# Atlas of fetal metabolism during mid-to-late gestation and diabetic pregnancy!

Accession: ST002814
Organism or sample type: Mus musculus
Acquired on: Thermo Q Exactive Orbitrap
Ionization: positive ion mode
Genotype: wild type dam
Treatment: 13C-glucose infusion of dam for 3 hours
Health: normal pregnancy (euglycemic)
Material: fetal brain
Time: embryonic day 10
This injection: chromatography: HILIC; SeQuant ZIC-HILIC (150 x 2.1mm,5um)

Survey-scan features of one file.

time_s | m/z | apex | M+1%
926 | 221.0159 | 1.4e4 | -
926 | 145.1077 | 9.9e3 | -
926 | 199.9891 | 6.5e3 | -
926 | 118.0816 | 5.7e3 | -
926 | 240.0468 | 5.3e3 | -
926 | 236.1114 | 5.3e3 | -
930 | 137.9797 | 6.1e3 | -
930 | 536.1620 | 4.8e3 | -
933 | 212.1255 | 5.5e4 | -
933 | 104.0820 | 7.9e3 | -
933 | 185.1529 | 6.7e3 | -
933 | 140.0206 | 5.6e3 | -
933 | 118.0496 | 5.4e3 | -
933 | 445.1625 | 5.0e3 | -
933 | 406.2203 | 4.8e3 | -
933 | 161.0914 | 4.6e3 | -
933 | 156.1377 | 4.6e3 | -
933 | 116.1067 | 4.2e3 | -
937 | 209.0680 | 2.7e4 | -
937 | 145.0965 | 7.1e3 | -
937 | 214.1791 | 6.2e3 | -
937 | 300.2002 | 5.4e3 | -
937 | 188.9569 | 5.3e3 | -
937 | 352.9694 | 5.2e3 | -
937 | 189.1476 | 4.8e3 | -
937 | 453.8999 | 4.6e3 | -
940 | 193.0939 | 4.9e4 | -
940 | 370.9799 | 9.8e3 | -
940 | 432.8846 | 9.6e3 | -
940 | 331.9423 | 7.9e3 | -
940 | 311.9431 | 7.0e3 | -
940 | 355.9430 | 5.6e3 | -
940 | 221.0730 | 5.4e3 | -
940 | 218.1095 | 4.1e3 | -
944 | 212.0624 | 5.4e4 | -
944 | 111.1167 | 5.6e3 | -
944 | 262.9371 | 5.4e3 | -
944 | 91.0539 | 5.2e3 | -
944 | 182.1167 | 4.5e3 | -
944 | 190.9565 | 4.3e3 | -
948 | 212.1755 | 2.2e4 | -
948 | 130.0970 | 5.1e3 | -
948 | 315.1474 | 4.5e3 | -
948 | 255.2305 | 4.4e3 | -
948 | 154.0855 | 4.3e3 | -
948 | 84.0446 | 4.3e3 | -
951 | 212.1277 | 5.9e4 | -
951 | 212.0506 | 1.5e4 | -
951 | 290.0330 | 1.2e4 | -
951 | 373.9429 | 1.0e4 | -
951 | 241.0844 | 6.4e3 | -
951 | 136.1115 | 4.7e3 | -
955 | 378.8985 | 1.4e4 | -
955 | 335.1557 | 6.5e3 | -
955 | 230.1737 | 4.4e3 | -
958 | 545.9959 | 6.9e3 | -
961 | 240.0468 | 6.6e3 | -
961 | 174.1481 | 6.4e3 | -
961 | 136.9456 | 6.1e3 | -
961 | 253.9655 | 5.9e3 | -
961 | 245.1482 | 4.9e3 | -
961 | 314.1775 | 4.5e3 | -
965 | 375.9352 | 1.8e4 | -
965 | 153.0499 | 5.4e3 | -
965 | 453.9000 | 5.1e3 | -
968 | 212.1182 | 1.7e4 | -
968 | 233.9664 | 1.4e4 | -
968 | 437.9226 | 8.1e3 | -
972 | 239.9629 | 1.1e4 | -
972 | 313.9319 | 5.3e3 | -
972 | 353.2048 | 4.6e3 | -
972 | 371.3132 | 4.1e3 | -
975 | 452.8784 | 6.8e3 | -
975 | 236.1114 | 4.8e3 | -
978 | 212.0899 | 1.1e5 | -
978 | 157.0278 | 1.0e4 | -
978 | 144.0423 | 6.3e3 | -
978 | 232.1169 | 4.7e3 | -
982 | 212.0803 | 2.0e4 | -
982 | 154.9895 | 9.6e3 | -
982 | 294.0236 | 6.2e3 | -
982 | 124.0433 | 6.1e3 | -
982 | 100.0393 | 5.8e3 | -
982 | 108.0806 | 5.6e3 | -
982 | 216.1948 | 5.2e3 | -
982 | 272.2569 | 4.3e3 | -
985 | 198.0000 | 3.8e4 | -
985 | 250.9928 | 2.5e4 | -
985 | 197.0078 | 1.3e4 | -
985 | 281.9689 | 5.7e3 | -
985 | 183.1371 | 5.1e3 | -
985 | 159.1009 | 5.0e3 | -
985 | 112.0503 | 4.9e3 | -
985 | 240.9968 | 4.9e3 | -
985 | 189.1476 | 4.6e3 | -
985 | 116.0016 | 4.2e3 | -
989 | 251.9767 | 2.1e4 | -
989 | 258.1181 | 1.5e4 | -
989 | 280.9823 | 9.7e3 | -
989 | 300.1930 | 6.1e3 | -
989 | 377.9236 | 5.8e3 | -
992 | 346.9798 | 2.2e4 | -
992 | 269.0029 | 9.5e3 | -
992 | 403.9355 | 9.1e3 | -
992 | 275.9766 | 6.9e3 | -
992 | 135.0799 | 4.8e3 | -
992 | 288.1941 | 4.7e3 | -
996 | 247.9816 | 1.5e4 | -
999 | 212.0627 | 4.7e4 | -
999 | 203.9926 | 7.4e3 | -
999 | 260.9962 | 6.8e3 | -
999 | 100.0243 | 5.9e3 | -
999 | 214.1790 | 5.7e3 | -
999 | 155.9894 | 5.3e3 | -
999 | 253.1460 | 4.6e3 | -
999 | 445.1622 | 4.0e3 | -
1003 | 212.0115 | 1.8e4 | -
1003 | 162.0698 | 1.0e4 | -
1003 | 257.9660 | 8.1e3 | -
1003 | 225.0191 | 7.5e3 | -
1003 | 175.9891 | 5.3e3 | -
1003 | 181.1214 | 4.9e3 | -
1006 | 245.0186 | 8.6e3 | -
1006 | 199.9790 | 7.2e3 | -
1006 | 195.9731 | 6.4e3 | -
1006 | 282.9714 | 6.0e3 | -
1006 | 213.1838 | 5.4e3 | -
1006 | 299.2564 | 5.3e3 | -
1006 | 279.0917 | 5.2e3 | -
1006 | 223.9789 | 5.1e3 | -
1006 | 267.9751 | 5.1e3 | -
1010 | 197.0160 | 7.1e4 | -
1010 | 274.9924 | 2.7e4 | -
1010 | 277.9560 | 1.0e4 | -
1010 | 223.9850 | 9.2e3 | -
1010 | 156.0020 | 8.1e3 | -
1010 | 450.0079 | 7.0e3 | -
1010 | 122.0960 | 4.3e3 | -
1013 | 351.9353 | 2.8e4 | -
1013 | 222.9452 | 6.8e3 | -
1013 | 113.0595 | 4.5e3 | -
1016 | 256.9818 | 9.1e3 | -
1016 | 174.0126 | 5.6e3 | -
1016 | 419.9126 | 4.5e3 | -
1016 | 206.1381 | 4.5e3 | -
1020 | 212.1758 | 1.9e4 | -
1020 | 274.9424 | 1.5e4 | -
1020 | 325.9587 | 7.6e3 | -
1020 | 300.1930 | 5.1e3 | -
1024 | 173.0161 | 1.7e4 | -
1024 | 437.8966 | 5.9e3 | -
1024 | 212.3407 | 5.5e3 | -
1024 | 198.0158 | 5.4e3 | -
1027 | 215.9724 | 9.6e3 | -
1027 | 159.1009 | 5.1e3 | -
1027 | 129.0905 | 4.5e3 | -
1030 | 212.1270 | 5.9e4 | -
1030 | 273.9585 | 4.7e4 | -
1030 | 297.9584 | 3.2e4 | -
1030 | 174.0001 | 1.9e4 | -
1030 | 120.0233 | 1.3e4 | -
1030 | 337.9390 | 8.5e3 | -
1030 | 118.0999 | 6.6e3 | -
1030 | 220.9183 | 6.3e3 | -
1030 | 189.1222 | 6.1e3 | -
1034 | 143.0389 | 1.5e5 | -
1034 | 202.0676 | 1.2e4 | -
1034 | 216.0471 | 7.4e3 | -
1034 | 294.0543 | 5.2e3 | -
1034 | 205.1173 | 5.1e3 | -
1037 | 119.0392 | 9.1e4 | -
1037 | 219.9817 | 3.6e4 | -
1037 | 418.8908 | 1.9e4 | -
1037 | 212.1351 | 1.4e4 | -
1037 | 212.0773 | 1.1e4 | -
1037 | 300.9214 | 1.0e4 | -
1037 | 178.9678 | 1.0e4 | -
1037 | 167.0460 | 6.7e3 | -
1037 | 261.9445 | 6.6e3 | -
1037 | 330.2003 | 5.8e3 | -
1037 | 193.1425 | 5.6e3 | -
1037 | 384.2186 | 5.5e3 | -
1037 | 288.2515 | 4.3e3 | -
1041 | 137.9832 | 3.4e4 | -
1041 | 199.9950 | 1.9e4 | -
1041 | 212.0728 | 1.6e4 | -
1041 | 102.0129 | 7.9e3 | -
1041 | 180.0020 | 7.3e3 | -
1041 | 202.9169 | 6.6e3 | -
1041 | 438.8379 | 5.1e3 | -
1041 | 211.8471 | 5.0e3 | -
1044 | 212.0594 | 5.2e4 | -
1044 | 212.1302 | 3.3e4 | -
1044 | 195.9818 | 2.9e4 | -
1044 | 212.1229 | 1.6e4 | -
1044 | 212.1169 | 1.3e4 | -
1044 | 121.9727 | 7.4e3 | -
1044 | 219.9880 | 5.9e3 | -
1044 | 84.0446 | 4.4e3 | -
1044 | 110.0711 | 4.4e3 | -
1048 | 374.9012 | 2.1e4 | -
1048 | 196.9660 | 1.1e4 | -
1048 | 168.0429 | 8.5e3 | -
1048 | 95.0396 | 5.2e3 | -
1048 | 224.9402 | 5.1e3 | -
1051 | 340.9138 | 2.0e4 | -
1051 | 422.8624 | 1.0e4 | -
1051 | 340.0269 | 7.9e3 | -
1051 | 384.9031 | 6.9e3 | -
1051 | 156.9899 | 6.7e3 | -
1051 | 356.0039 | 6.5e3 | -
1051 | 78.9559 | 5.6e3 | -
1051 | 299.9546 | 5.0e3 | -
1054 | 203.9548 | 2.7e4 | -
1054 | 136.9492 | 1.6e4 | -
1054 | 260.9106 | 8.6e3 | -
1054 | 122.9694 | 7.2e3 | -
1054 | 218.8944 | 7.2e3 | -
1054 | 314.0474 | 5.3e3 | -
1054 | 216.1948 | 4.5e3 | -
1058 | 296.9244 | 2.9e4 | -
1058 | 222.9197 | 1.5e4 | -
1058 | 378.8724 | 8.1e3 | -
1058 | 278.9266 | 7.0e3 | -
1058 | 380.0191 | 6.2e3 | -
1058 | 258.9271 | 6.1e3 | -
1058 | 244.9326 | 5.0e3 | -
1058 | 238.8971 | 4.6e3 | -
1061 | 120.9719 | 5.9e4 | -
1061 | 212.0629 | 3.6e4 | -
1061 | 218.9475 | 3.5e4 | -
1061 | 182.0228 | 2.8e4 | -
1061 | 406.8853 | 1.6e4 | -
1061 | 163.0286 | 1.5e4 | -
1061 | 126.0521 | 1.3e4 | -
1061 | 198.9609 | 1.2e4 | -
1061 | 244.9012 | 1.0e4 | -
1061 | 524.8544 | 7.7e3 | -
1061 | 215.0753 | 7.0e3 | -
1061 | 200.9498 | 5.8e3 | -
1061 | 462.8563 | 5.3e3 | -
1065 | 186.9432 | 1.2e5 | 13
1065 | 202.9207 | 7.7e4 | -
1065 | 164.9293 | 5.9e4 | -
1065 | 362.8957 | 2.1e4 | -
1065 | 262.9368 | 1.2e4 | -
1065 | 264.9322 | 1.2e4 | -
1065 | 284.9186 | 1.2e4 | -
1065 | 328.9083 | 9.9e3 | -
1065 | 212.1105 | 8.8e3 | -
1065 | 280.9099 | 8.2e3 | -
1065 | 284.9256 | 7.2e3 | -
1065 | 90.1108 | 7.0e3 | -
1065 | 528.8271 | 6.0e3 | -
1065 | 188.0262 | 6.0e3 | -
1065 | 252.0240 | 5.5e3 | -
1065 | 146.9249 | 4.8e3 | -
1068 | 226.9352 | 9.6e4 | 14
1068 | 212.0899 | 9.2e4 | -
1068 | 292.9065 | 8.0e4 | 12
1068 | 268.8918 | 4.5e4 | -
1068 | 398.8704 | 3.4e4 | -
1068 | 226.9031 | 3.1e4 | -
1068 | 308.8839 | 2.9e4 | -
1068 | 186.9110 | 2.9e4 | -
1068 | 266.8954 | 1.7e4 | -
1068 | 362.0210 | 1.7e4 | -
1068 | 212.0527 | 1.4e4 | -
1068 | 402.0132 | 1.3e4 | -
1068 | 204.9216 | 1.1e4 | -
1068 | 334.8721 | 9.6e3 | -
1068 | 312.8904 | 9.3e3 | -
1068 | 306.9003 | 9.2e3 | -
1068 | 424.0210 | 8.0e3 | -
1068 | 162.0445 | 7.9e3 | -
1068 | 190.1430 | 7.2e3 | -
1068 | 139.0287 | 5.6e3 | -
1068 | 187.1319 | 5.2e3 | -
1068 | 143.0296 | 4.6e3 | -
1072 | 166.0454 | 5.6e4 | -
1072 | 358.8778 | 4.7e4 | -
1072 | 464.8416 | 3.3e4 | -
1072 | 530.8112 | 2.1e4 | -
1072 | 374.8551 | 1.6e4 | -
1072 | 414.8471 | 1.3e4 | -
1072 | 570.8060 | 1.3e4 | -
1072 | 173.1277 | 8.8e3 | -
1072 | 204.1588 | 6.0e3 | -
1072 | 129.0905 | 4.9e3 | -
1075 | 378.8771 | 2.0e4 | -
1075 | 121.0185 | 1.1e4 | -
1075 | 158.1430 | 8.0e3 | -
1075 | 440.8755 | 8.0e3 | -
1075 | 158.1860 | 6.6e3 | -
1075 | 590.8300 | 6.2e3 | -
1078 | 137.1319 | 9.4e3 | -
1078 | 212.1135 | 9.2e3 | -
1082 | 146.1169 | 6.9e3 | -
1085 | 89.1074 | 1.5e5 | -
1088 | 143.9841 | 1.6e4 | -
1091 | 128.9362 | 2.5e5 | -
1091 | 128.9334 | 6.1e4 | -
1091 | 696.8164 | 4.1e4 | -
1091 | 142.0049 | 3.3e4 | -
1091 | 168.9142 | 2.8e4 | -
1091 | 623.8253 | 2.6e4 | -
1091 | 70.3153 | 2.0e4 | -
1091 | 843.3009 | 1.9e4 | 104
1091 | 718.7978 | 1.4e4 | -
1095 | 168.9682 | 1.6e5 | -
1095 | 168.9371 | 1.3e5 | -
1095 | 256.0575 | 8.1e4 | -
1095 | 926.7805 | 7.4e4 | 16
1095 | 789.8175 | 6.0e4 | -
1095 | 128.9408 | 4.8e4 | -
1095 | 168.9346 | 4.5e4 | -
1095 | 274.9599 | 4.2e4 | -
1095 | 250.9316 | 4.1e4 | -
1095 | 162.9281 | 3.3e4 | -
1095 | 915.7904 | 3.0e4 | -
1095 | 236.0718 | 3.0e4 | -
1095 | 216.0653 | 3.0e4 | -
1095 | 948.7612 | 2.8e4 | -
1095 | 184.9603 | 2.7e4 | -
1095 | 235.0120 | 2.6e4 | -
1095 | 790.3184 | 2.0e4 | -
1095 | 335.1235 | 1.7e4 | -
1095 | 644.3365 | 1.6e4 | -
1095 | 938.2728 | 1.2e4 | -
1098 | 128.9580 | 2.5e5 | -
1098 | 128.9701 | 2.4e5 | -
1098 | 592.8255 | 2.1e5 | 10
1098 | 128.9484 | 2.0e5 | -
1098 | 968.7725 | 1.5e5 | 16
1098 | 147.9974 | 1.4e5 | -
1098 | 105.0422 | 1.4e5 | -
1098 | 758.8170 | 1.3e5 | -
1098 | 128.9144 | 1.2e5 | -
1098 | 663.8440 | 1.2e5 | -
1098 | 643.8351 | 1.1e5 | -
1098 | 168.9527 | 1.1e5 | -
1098 | 168.9709 | 1.1e5 | -
1098 | 579.8623 | 9.9e4 | -
1098 | 811.7990 | 9.0e4 | -
1098 | 769.8080 | 8.9e4 | 19
1098 | 180.9630 | 7.2e4 | -
1098 | 853.7899 | 6.8e4 | -
1098 | 234.9289 | 6.5e4 | -
1098 | 128.9657 | 6.0e4 | -
1098 | 168.8859 | 6.0e4 | -
1098 | 168.9512 | 6.0e4 | -
1098 | 895.7806 | 5.6e4 | -
1098 | 234.9589 | 4.9e4 | -
1098 | 831.8077 | 4.7e4 | -
1098 | 537.8714 | 4.5e4 | -
1098 | 717.3273 | 4.2e4 | 135
1098 | 928.7522 | 4.2e4 | -
1098 | 317.9144 | 4.0e4 | -
1098 | 979.7625 | 3.8e4 | -
1098 | 873.7982 | 3.8e4 | -
1098 | 190.9530 | 3.6e4 | -
1098 | 864.7799 | 3.5e4 | -
1098 | 780.7982 | 3.5e4 | -
1098 | 581.8347 | 3.4e4 | -
1098 | 675.3364 | 3.4e4 | 66
1098 | 592.7989 | 3.3e4 | -
1098 | 257.0980 | 3.2e4 | -
1098 | 633.3457 | 3.1e4 | -
1098 | 168.9641 | 3.1e4 | -
1098 | 228.9500 | 3.1e4 | -
1098 | 528.8530 | 2.9e4 | -
1098 | 275.0323 | 2.7e4 | -
1098 | 749.7984 | 2.6e4 | -
1098 | 885.2912 | 2.4e4 | -
1098 | 286.9266 | 2.3e4 | -
1098 | 420.8643 | 2.2e4 | -
1098 | 664.3454 | 2.1e4 | -
1098 | 969.2726 | 2.1e4 | 115
1098 | 88.9780 | 1.9e4 | -
1098 | 832.3084 | 1.9e4 | -
1098 | 707.8070 | 1.9e4 | -
1098 | 274.8888 | 1.7e4 | -
1098 | 539.8438 | 1.6e4 | -
1098 | 728.3178 | 1.5e4 | -
1098 | 279.0999 | 1.4e4 | -
1101 | 508.8441 | 2.7e5 | -
1101 | 884.7900 | 2.6e5 | 17
1101 | 778.8261 | 2.5e5 | 12
1101 | 358.8912 | 2.5e5 | -
1101 | 676.8078 | 2.1e5 | 10
1101 | 738.8079 | 1.8e5 | 11
1101 | 486.8366 | 1.6e5 | -
1101 | 552.8077 | 1.5e5 | -
1101 | 590.8532 | 1.4e5 | -
1101 | 614.8081 | 1.4e5 | -
1101 | 674.8352 | 1.4e5 | 17
1101 | 530.8267 | 1.3e5 | -
1101 | 822.7899 | 1.2e5 | 19
1101 | 211.9507 | 1.1e5 | -
1101 | 698.7896 | 1.1e5 | -
